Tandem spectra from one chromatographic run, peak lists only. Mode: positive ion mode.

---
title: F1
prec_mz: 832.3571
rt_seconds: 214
mz: [138.092, 162.058, 177.057, 179.084, 180.103, 206.951, 222.968, 243.159, 271.139, 303.169, 304.174, 305.181, 333.084, 356.008, 385.091, 385.186, 403.097, 404.120, 411.102, 431.085, 492.029, 509.605, 528.179, 530.200, 541.121, 551.525, 585.918, 593.343, 612.276, 622.996, 736.913, 738.137, 780.246, 780.339, 830.336, 832.362]
intensity: [72, 72, 86, 70, 999, 67, 60, 77, 65, 632, 109, 112, 60, 65, 123, 63, 146, 112, 63, 70, 70, 77, 135, 102, 60, 65, 67, 86, 60, 77, 70, 77, 63, 81, 128, 362]

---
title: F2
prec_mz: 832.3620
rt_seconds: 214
mz: [123.045, 124.075, 180.102, 181.102, 199.978, 272.090, 287.996, 303.168, 304.179, 305.188, 306.189, 331.154, 365.085, 385.085, 397.146, 403.100, 404.101, 405.162, 433.127, 441.144, 475.066, 523.390, 528.173, 530.207, 531.195, 574.550, 610.643, 664.640, 686.151, 688.238, 719.258, 736.191, 782.484, 783.193, 829.116, 830.353]
intensity: [65, 150, 999, 129, 52, 56, 79, 555, 60, 100, 111, 50, 60, 50, 73, 125, 81, 73, 67, 61, 52, 58, 75, 111, 69, 50, 63, 50, 52, 71, 52, 54, 52, 58, 63, 96]

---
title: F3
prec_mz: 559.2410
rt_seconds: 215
mz: [124.078, 180.102, 181.107, 256.073, 303.170, 304.172, 305.171]
intensity: [56, 999, 77, 34, 912, 173, 33]

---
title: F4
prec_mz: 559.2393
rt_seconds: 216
mz: [124.078, 180.102, 181.106, 303.171, 304.172]
intensity: [74, 999, 88, 770, 148]

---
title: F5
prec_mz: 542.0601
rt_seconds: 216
mz: [76.022, 116.018, 144.011, 160.009, 162.021, 179.049, 179.085, 180.049, 203.050, 228.003, 232.045, 239.988, 243.996, 248.007, 249.011, 250.007, 251.000, 254.022, 254.876, 300.026, 302.015, 307.988, 309.045, 342.247, 356.104, 374.238, 381.040, 395.992, 454.011, 456.015, 463.846, 468.772, 470.037, 524.050, 539.224, 542.067]
intensity: [90, 81, 92, 61, 128, 999, 67, 121, 73, 63, 63, 96, 67, 569, 73, 303, 61, 84, 81, 148, 107, 79, 100, 67, 65, 67, 77, 59, 238, 146, 63, 67, 75, 240, 63, 82]

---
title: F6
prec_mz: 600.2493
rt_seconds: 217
mz: [120.081, 124.079, 166.087, 180.011, 180.102, 181.107, 273.156, 303.171, 304.173, 345.176, 346.187, 347.185, 471.272, 472.275, 596.354, 597.287, 597.356, 598.363, 598.399]
intensity: [39, 114, 51, 32, 999, 122, 49, 667, 65, 73, 142, 86, 43, 85, 104, 32, 284, 50, 44]

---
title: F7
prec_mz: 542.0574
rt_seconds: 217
mz: [76.024, 120.033, 120.081, 128.041, 175.089, 179.050, 180.046, 180.107, 183.065, 209.076, 217.026, 220.012, 228.004, 230.001, 239.992, 248.006, 269.985, 286.043, 292.083, 300.017, 306.977, 319.979, 339.419, 410.002, 423.038, 434.086, 434.500, 435.996, 454.000, 470.028, 479.012, 503.319, 524.040, 526.038, 526.223, 542.056]
intensity: [202, 82, 152, 97, 103, 999, 290, 82, 79, 135, 85, 100, 100, 85, 88, 682, 108, 97, 88, 123, 88, 103, 82, 132, 100, 82, 105, 103, 188, 185, 88, 88, 246, 123, 103, 108]

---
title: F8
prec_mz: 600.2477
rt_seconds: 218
mz: [124.080, 125.085, 180.065, 180.102, 181.106, 198.020, 215.059, 234.130, 259.103, 259.163, 275.128, 276.130, 286.144, 287.168, 303.171, 304.173, 331.968, 337.104, 344.168, 345.182, 346.183, 347.189, 348.132, 446.180, 470.266, 471.265, 472.266, 473.151, 473.274, 475.155, 552.636, 582.195, 596.345, 597.358, 598.230, 598.360]
intensity: [65, 34, 46, 999, 105, 57, 32, 48, 33, 32, 76, 53, 45, 39, 904, 136, 33, 34, 48, 115, 152, 82, 45, 33, 50, 150, 128, 87, 70, 32, 45, 36, 39, 553, 160, 181]

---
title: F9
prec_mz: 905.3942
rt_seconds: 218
mz: [126.065, 202.055, 203.056, 219.083, 241.093, 256.084, 271.144, 337.099, 341.170, 369.140, 377.098, 380.118, 393.121, 414.111, 453.186, 489.201, 510.161, 536.090, 560.892, 579.317, 593.224, 597.215, 605.184, 611.227, 612.233, 639.194, 653.830, 654.305, 658.343, 681.529, 713.658, 767.318, 768.082, 768.321, 903.400, 905.394]
intensity: [15, 14, 14, 13, 17, 18, 15, 17, 14, 14, 16, 16, 16, 15, 19, 51, 13, 24, 14, 15, 14, 39, 23, 21, 17, 14, 17, 14, 17, 19, 18, 22, 15, 22, 18, 999]

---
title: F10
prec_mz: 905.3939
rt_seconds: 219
mz: [196.098, 209.072, 215.054, 304.235, 308.069, 315.127, 337.107, 347.126, 407.907, 412.106, 416.159, 463.195, 463.860, 476.780, 489.192, 496.592, 517.094, 520.565, 593.360, 597.215, 605.120, 611.243, 612.251, 618.346, 622.135, 625.499, 639.214, 645.653, 765.072, 833.911, 844.331, 845.750, 887.360, 901.483, 903.370, 905.392]
intensity: [30, 20, 24, 24, 20, 29, 26, 21, 21, 22, 22, 32, 31, 23, 20, 20, 26, 20, 25, 43, 24, 27, 24, 21, 21, 30, 40, 22, 23, 23, 22, 28, 24, 22, 65, 999]

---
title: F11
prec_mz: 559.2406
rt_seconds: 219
mz: [124.076, 138.093, 180.102, 181.105, 303.170, 304.176]
intensity: [117, 40, 999, 102, 902, 172]

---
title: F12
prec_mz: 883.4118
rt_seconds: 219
mz: [137.062, 169.099, 197.958, 201.060, 279.086, 281.270, 291.066, 323.092, 324.097, 337.078, 367.073, 368.074, 376.134, 420.151, 421.169, 422.160, 423.159, 429.967, 438.182, 439.068, 439.175, 440.192, 465.670, 492.921, 493.186, 508.719, 551.222, 616.227, 617.256, 618.241, 654.148, 687.516, 701.896, 760.096, 777.687, 883.412]
intensity: [194, 69, 61, 178, 65, 57, 105, 999, 184, 63, 61, 54, 61, 153, 57, 194, 87, 71, 57, 55, 216, 93, 75, 54, 200, 57, 54, 93, 266, 83, 54, 73, 55, 85, 57, 486]

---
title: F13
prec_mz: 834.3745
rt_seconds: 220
mz: [134.101, 138.095, 165.051, 180.102, 181.106, 186.095, 216.909, 280.879, 302.951, 303.169, 304.180, 305.187, 306.073, 306.190, 312.040, 321.139, 321.213, 376.954, 377.120, 426.201, 492.714, 513.658, 530.203, 531.214, 631.076, 641.387, 642.935, 648.038, 657.590, 668.366, 680.513, 692.743, 734.694, 814.323, 831.300, 834.372]
intensity: [34, 34, 53, 999, 263, 38, 34, 35, 34, 103, 50, 157, 50, 64, 41, 39, 35, 34, 43, 38, 40, 36, 173, 53, 45, 43, 51, 53, 40, 34, 40, 38, 35, 36, 46, 163]

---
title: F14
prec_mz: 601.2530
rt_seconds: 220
mz: [120.080, 124.076, 138.091, 180.102, 181.105, 182.111, 303.171, 304.174, 346.190, 598.352, 599.354]
intensity: [38, 105, 31, 862, 81, 46, 999, 259, 30, 75, 32]

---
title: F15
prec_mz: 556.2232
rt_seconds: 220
mz: [124.074, 156.017, 163.092, 180.102, 182.105, 198.105, 200.120, 201.101, 214.099, 217.098, 218.111, 234.122, 256.077, 259.108, 260.117, 261.117, 275.125, 277.141, 301.157, 303.172, 304.172, 305.185, 325.139, 367.145, 384.194, 389.123, 389.150, 416.144, 431.139, 432.150, 444.310, 447.341, 457.363, 514.214, 516.514, 556.225]
intensity: [113, 76, 39, 999, 55, 52, 40, 61, 57, 59, 51, 53, 51, 124, 108, 110, 59, 41, 47, 901, 118, 65, 74, 60, 111, 74, 40, 102, 153, 106, 42, 48, 42, 76, 54, 475]

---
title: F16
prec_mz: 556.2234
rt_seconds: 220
mz: [124.076, 126.091, 156.009, 180.102, 181.107, 214.067, 217.095, 259.108, 276.137, 277.118, 303.170, 304.171, 305.185, 389.125, 431.147, 556.224]
intensity: [75, 47, 97, 999, 93, 59, 44, 77, 38, 30, 455, 71, 111, 32, 31, 205]

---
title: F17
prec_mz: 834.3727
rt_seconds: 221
mz: [126.025, 126.095, 138.092, 180.034, 180.068, 180.101, 181.103, 182.107, 249.960, 250.137, 260.116, 278.194, 292.011, 303.173, 305.187, 306.183, 368.404, 387.041, 404.112, 405.094, 457.162, 475.005, 528.180, 530.199, 531.192, 623.214, 623.620, 634.645, 693.387, 716.042, 731.580, 804.124, 828.924, 832.177, 832.393, 834.374]
intensity: [71, 51, 53, 83, 75, 999, 338, 51, 55, 71, 53, 53, 67, 169, 342, 79, 51, 77, 87, 77, 59, 65, 191, 140, 149, 53, 53, 83, 53, 55, 53, 71, 53, 63, 53, 187]

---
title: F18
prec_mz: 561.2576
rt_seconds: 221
mz: [180.102, 181.106, 256.078, 303.167, 304.174, 305.186, 306.187]
intensity: [999, 107, 41, 44, 32, 249, 44]

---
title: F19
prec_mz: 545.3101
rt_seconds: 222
mz: [122.058, 167.031, 170.058, 185.949, 189.043, 196.097, 212.095, 215.061, 223.120, 247.215, 271.151, 272.153, 281.168, 283.139, 293.096, 297.160, 298.164, 299.171, 303.191, 343.160, 346.161, 359.130, 365.007, 400.048, 403.183, 406.131, 406.213, 407.208, 410.774, 420.232, 421.240, 422.242, 503.138, 517.178, 543.308, 545.317]
intensity: [74, 86, 72, 76, 76, 76, 116, 74, 65, 67, 187, 178, 69, 69, 69, 416, 67, 120, 81, 74, 67, 69, 95, 74, 79, 76, 127, 153, 69, 81, 745, 210, 81, 83, 141, 999]

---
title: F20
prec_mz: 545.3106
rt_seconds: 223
mz: [173.134, 180.106, 184.165, 223.123, 227.105, 237.140, 250.005, 264.160, 271.143, 273.150, 283.148, 297.157, 298.167, 337.105, 340.958, 363.972, 396.384, 405.210, 406.209, 414.139, 419.223, 420.234, 421.191, 421.233, 422.182, 422.238, 423.246, 428.277, 471.085, 485.271, 496.167, 500.124, 518.602, 539.185, 543.294, 545.316]
intensity: [50, 88, 60, 111, 55, 88, 81, 51, 311, 50, 65, 298, 299, 129, 81, 50, 69, 63, 107, 55, 68, 99, 68, 584, 69, 132, 69, 68, 56, 74, 51, 63, 93, 74, 121, 999]

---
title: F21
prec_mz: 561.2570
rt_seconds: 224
mz: [180.102, 181.106, 256.076, 305.185, 306.188]
intensity: [999, 127, 42, 446, 103]

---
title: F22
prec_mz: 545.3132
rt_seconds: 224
mz: [92.050, 137.078, 164.073, 179.046, 224.132, 225.138, 232.102, 250.014, 255.047, 271.145, 272.152, 285.161, 297.160, 298.166, 299.168, 305.066, 322.954, 337.110, 340.848, 381.080, 406.214, 407.220, 408.219, 416.845, 418.204, 420.222, 421.174, 421.238, 422.239, 446.975, 448.063, 491.329, 503.099, 541.030, 543.300, 545.314]
intensity: [50, 52, 50, 55, 85, 61, 52, 125, 70, 304, 74, 52, 339, 221, 66, 53, 66, 70, 55, 52, 103, 103, 83, 61, 107, 105, 53, 654, 269, 53, 65, 61, 55, 59, 77, 999]

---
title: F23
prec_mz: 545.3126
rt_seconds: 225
mz: [162.014, 171.079, 173.124, 183.093, 197.108, 207.095, 223.125, 225.140, 237.151, 238.108, 241.133, 271.144, 272.115, 272.151, 297.156, 298.165, 337.105, 377.989, 406.212, 406.319, 418.085, 419.219, 420.224, 421.236, 422.204, 422.242, 476.916, 487.080, 489.307, 492.138, 492.672, 498.937, 522.690, 543.198, 543.297, 545.312]
intensity: [39, 39, 37, 42, 48, 41, 54, 64, 63, 39, 42, 139, 51, 47, 306, 362, 69, 39, 245, 48, 46, 46, 96, 403, 48, 219, 37, 46, 55, 37, 39, 46, 41, 43, 42, 999]

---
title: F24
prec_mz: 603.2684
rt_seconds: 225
mz: [180.102, 181.105, 303.173, 305.188]
intensity: [999, 124, 46, 331]

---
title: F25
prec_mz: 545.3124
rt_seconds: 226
mz: [179.060, 180.099, 213.138, 223.123, 227.131, 239.154, 250.110, 271.146, 272.149, 278.138, 283.141, 297.161, 298.122, 298.166, 299.164, 300.174, 333.176, 337.103, 352.022, 374.177, 406.153, 406.212, 407.221, 418.123, 419.212, 420.226, 421.237, 422.247, 423.252, 424.013, 425.774, 477.984, 505.073, 517.141, 543.302, 545.313]
intensity: [47, 52, 44, 39, 42, 40, 30, 111, 98, 31, 51, 336, 41, 330, 48, 30, 32, 80, 30, 33, 36, 95, 35, 43, 41, 126, 313, 164, 30, 31, 31, 34, 33, 37, 102, 999]

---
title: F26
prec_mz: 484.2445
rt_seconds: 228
mz: [105.072, 148.115, 152.072, 166.093, 173.043, 183.091, 189.010, 190.080, 197.045, 199.147, 232.022, 241.130, 251.074, 253.198, 257.131, 258.138, 270.137, 271.145, 273.217, 279.139, 289.081, 326.163, 330.161, 331.170, 333.049, 337.108, 337.166, 341.129, 358.145, 359.161, 359.258, 360.153, 461.033, 467.332, 482.237, 484.242]
intensity: [90, 90, 100, 109, 100, 93, 103, 115, 93, 146, 84, 140, 106, 149, 84, 100, 125, 100, 121, 87, 121, 87, 131, 510, 106, 140, 90, 106, 106, 999, 87, 106, 90, 96, 268, 143]

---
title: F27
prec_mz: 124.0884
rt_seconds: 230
mz: [83.061, 84.047, 115.965, 124.088]
intensity: [136, 82, 59, 999]

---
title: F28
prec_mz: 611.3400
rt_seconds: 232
mz: [83.061, 126.092, 128.041, 156.008, 180.100, 181.103, 211.121, 243.111, 255.147, 301.941, 302.160, 303.104, 303.171, 304.126, 304.172, 305.187, 307.207, 386.033, 403.089, 409.251, 412.146, 418.472, 424.213, 425.201, 450.973, 466.243, 468.252, 474.139, 485.243, 516.032, 542.049, 584.790, 595.043, 600.808, 609.328, 611.344]
intensity: [46, 50, 60, 52, 999, 115, 81, 55, 55, 50, 57, 48, 456, 48, 165, 448, 64, 62, 62, 52, 52, 59, 52, 60, 52, 55, 55, 72, 67, 53, 76, 50, 52, 57, 114, 190]

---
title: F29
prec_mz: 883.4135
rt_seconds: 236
mz: [115.088, 137.059, 175.033, 179.080, 180.070, 197.080, 250.139, 256.100, 267.167, 269.181, 293.111, 293.153, 294.147, 295.062, 307.094, 311.171, 319.065, 324.099, 325.108, 326.106, 343.099, 347.159, 351.090, 378.043, 381.936, 422.226, 427.148, 447.108, 463.257, 591.277, 617.277, 622.037, 672.251, 691.616, 700.081, 883.417]
intensity: [242, 249, 101, 99, 76, 79, 138, 84, 518, 74, 116, 637, 148, 74, 220, 96, 94, 200, 597, 79, 79, 113, 599, 72, 79, 86, 74, 101, 81, 74, 143, 81, 72, 81, 81, 999]

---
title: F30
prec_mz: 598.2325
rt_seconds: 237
mz: [139.011, 166.089, 212.132, 225.113, 226.113, 227.117, 242.143, 260.142, 267.056, 269.124, 271.140, 273.163, 285.160, 289.912, 301.153, 302.161, 303.164, 337.106, 344.176, 345.178, 346.109, 346.186, 347.188, 383.443, 408.993, 469.257, 470.160, 470.216, 470.266, 471.266, 473.651, 513.184, 595.258, 595.348, 596.015, 596.351]
intensity: [42, 107, 74, 44, 50, 50, 57, 66, 52, 44, 76, 67, 94, 47, 999, 266, 49, 54, 212, 737, 52, 156, 64, 47, 67, 71, 47, 86, 554, 225, 50, 42, 46, 961, 52, 554]

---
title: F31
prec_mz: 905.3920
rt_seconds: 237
mz: [122.057, 201.126, 208.085, 222.831, 231.062, 255.128, 276.948, 297.050, 330.104, 382.084, 390.984, 419.077, 436.959, 490.243, 504.144, 525.958, 548.008, 551.699, 575.521, 597.716, 613.253, 618.132, 622.017, 646.137, 652.237, 670.764, 683.285, 709.243, 711.256, 724.247, 727.349, 751.272, 766.147, 782.535, 841.756, 905.400]
intensity: [82, 104, 73, 79, 76, 79, 89, 104, 101, 79, 85, 76, 98, 95, 89, 82, 76, 101, 123, 92, 183, 76, 85, 92, 82, 104, 95, 89, 85, 104, 82, 82, 82, 101, 82, 999]

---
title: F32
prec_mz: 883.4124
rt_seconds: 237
mz: [137.065, 170.075, 202.058, 250.144, 251.142, 267.169, 283.171, 286.178, 293.148, 307.075, 317.113, 323.094, 325.107, 326.079, 351.084, 352.072, 352.097, 369.125, 393.100, 410.172, 455.153, 525.349, 529.047, 542.999, 558.172, 591.305, 600.253, 622.004, 632.275, 654.224, 685.383, 746.182, 812.156, 839.105, 881.458, 883.413]
intensity: [209, 141, 111, 256, 148, 205, 178, 94, 504, 91, 98, 225, 602, 155, 609, 111, 148, 108, 87, 98, 87, 108, 91, 121, 128, 87, 94, 108, 87, 168, 94, 91, 118, 94, 118, 999]

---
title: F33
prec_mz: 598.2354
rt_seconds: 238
mz: [166.092, 180.102, 188.102, 196.112, 198.080, 208.985, 214.144, 233.935, 261.101, 263.157, 273.068, 285.161, 301.010, 301.153, 302.135, 302.161, 303.172, 337.105, 343.169, 344.177, 345.180, 346.077, 346.181, 352.154, 389.052, 470.266, 471.272, 499.358, 548.222, 550.006, 593.327, 594.335, 595.348, 595.456, 596.223, 596.352]
intensity: [99, 52, 44, 47, 34, 39, 41, 44, 36, 34, 34, 33, 33, 156, 64, 73, 54, 54, 76, 138, 819, 54, 144, 36, 41, 541, 130, 37, 35, 34, 39, 74, 999, 41, 44, 437]

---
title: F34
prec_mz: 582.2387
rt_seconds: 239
mz: [137.065, 180.107, 186.096, 200.118, 207.088, 215.142, 223.087, 228.113, 228.197, 229.110, 240.115, 249.057, 258.119, 259.129, 260.139, 275.112, 278.059, 286.120, 287.115, 300.134, 301.142, 302.153, 303.152, 384.210, 397.140, 400.253, 415.143, 416.146, 417.128, 453.238, 457.056, 457.151, 457.983, 458.163, 459.158, 469.201]
intensity: [64, 80, 57, 82, 55, 58, 55, 512, 78, 84, 106, 73, 104, 204, 140, 53, 60, 213, 95, 128, 412, 67, 77, 64, 55, 86, 109, 64, 60, 64, 55, 999, 60, 454, 62, 57]

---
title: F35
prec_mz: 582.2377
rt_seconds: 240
mz: [130.087, 157.083, 160.080, 164.074, 173.131, 177.018, 182.086, 198.015, 228.114, 229.117, 241.116, 257.898, 258.125, 259.124, 263.101, 268.127, 286.126, 300.134, 300.796, 301.140, 302.149, 304.225, 324.192, 335.798, 337.112, 379.042, 389.049, 425.132, 457.104, 457.155, 458.152, 459.148, 486.061, 538.806, 539.282, 548.746]
intensity: [50, 43, 54, 38, 40, 58, 40, 57, 340, 104, 55, 53, 88, 46, 41, 50, 98, 141, 40, 100, 162, 53, 46, 44, 54, 55, 46, 67, 47, 999, 255, 67, 61, 68, 47, 40]

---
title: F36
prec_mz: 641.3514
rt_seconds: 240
mz: [107.045, 124.078, 137.056, 149.081, 177.118, 178.829, 180.103, 181.101, 194.117, 242.072, 302.362, 303.156, 305.185, 312.308, 340.097, 343.138, 349.173, 350.184, 394.242, 434.441, 435.243, 438.791, 445.959, 467.731, 469.259, 470.147, 470.277, 510.497, 516.249, 519.099, 527.719, 549.298, 555.160, 593.327, 604.137, 618.001]
intensity: [72, 141, 115, 75, 101, 75, 999, 173, 81, 72, 75, 78, 222, 95, 87, 92, 569, 153, 98, 81, 98, 110, 113, 87, 144, 72, 75, 78, 165, 110, 75, 92, 81, 133, 95, 75]

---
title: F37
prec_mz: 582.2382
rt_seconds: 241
mz: [117.069, 173.107, 180.107, 183.095, 225.884, 228.114, 229.117, 240.108, 242.135, 249.128, 258.126, 259.115, 260.148, 284.140, 286.118, 300.133, 300.182, 301.143, 302.149, 337.127, 396.038, 415.139, 424.210, 428.130, 453.151, 457.102, 457.152, 458.152, 459.153, 466.408, 466.758, 507.182, 543.755, 557.147, 576.753, 580.349]
intensity: [41, 50, 47, 41, 43, 397, 72, 43, 54, 55, 93, 52, 56, 56, 152, 250, 46, 168, 130, 42, 45, 64, 47, 43, 51, 67, 999, 203, 195, 58, 45, 45, 45, 42, 60, 47]

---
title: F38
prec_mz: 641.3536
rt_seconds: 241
mz: [86.081, 121.085, 126.090, 147.031, 150.044, 176.087, 180.102, 181.105, 216.101, 241.133, 262.116, 282.165, 284.135, 303.170, 304.212, 305.185, 314.144, 336.211, 343.163, 344.178, 349.177, 350.180, 351.151, 468.241, 469.253, 471.134, 488.674, 500.710, 544.164, 593.330, 598.353, 618.789, 622.025, 638.935, 639.354, 641.355]
intensity: [86, 122, 147, 81, 74, 71, 999, 272, 94, 71, 81, 74, 86, 76, 81, 165, 81, 79, 183, 117, 315, 122, 94, 208, 86, 76, 76, 81, 86, 74, 79, 81, 89, 81, 188, 206]

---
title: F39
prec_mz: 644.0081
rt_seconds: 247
mz: [170.140, 173.018, 180.105, 196.112, 203.997, 207.957, 217.091, 245.118, 270.915, 288.932, 293.146, 305.187, 306.194, 312.047, 319.050, 324.178, 325.017, 331.173, 333.159, 343.090, 344.169, 378.030, 381.031, 385.256, 422.093, 434.133, 466.659, 479.144, 505.086, 562.247, 571.937, 574.306, 576.780, 607.270, 622.024, 644.015]
intensity: [79, 59, 231, 61, 71, 61, 59, 86, 66, 61, 64, 130, 71, 64, 88, 64, 64, 59, 64, 101, 61, 59, 118, 64, 64, 64, 74, 86, 123, 61, 61, 64, 64, 59, 81, 999]

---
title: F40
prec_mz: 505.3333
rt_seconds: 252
mz: [117.993, 141.064, 149.063, 151.113, 156.011, 172.029, 190.020, 209.132, 223.204, 239.148, 263.034, 273.090, 298.078, 323.068, 336.196, 358.929, 363.122, 365.118, 375.120, 391.145, 393.214, 397.270, 406.296, 427.130, 434.085, 434.478, 435.275, 445.109, 464.010, 467.309, 469.339, 475.008, 485.337, 489.281, 503.330, 505.337]
intensity: [48, 42, 42, 35, 53, 56, 35, 62, 37, 42, 41, 42, 44, 41, 35, 74, 41, 60, 64, 48, 39, 39, 46, 53, 44, 44, 42, 37, 41, 58, 60, 44, 35, 37, 71, 999]

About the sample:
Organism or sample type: Homo sapiens
Acquired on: impact
Study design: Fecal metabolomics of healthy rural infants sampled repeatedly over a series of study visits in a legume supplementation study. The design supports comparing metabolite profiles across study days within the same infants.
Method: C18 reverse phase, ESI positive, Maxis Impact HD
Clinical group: healthy
Material: feces
Extract: ethanol-water (9:1)
Time: day 24
Dataset: Malawi Legume Study
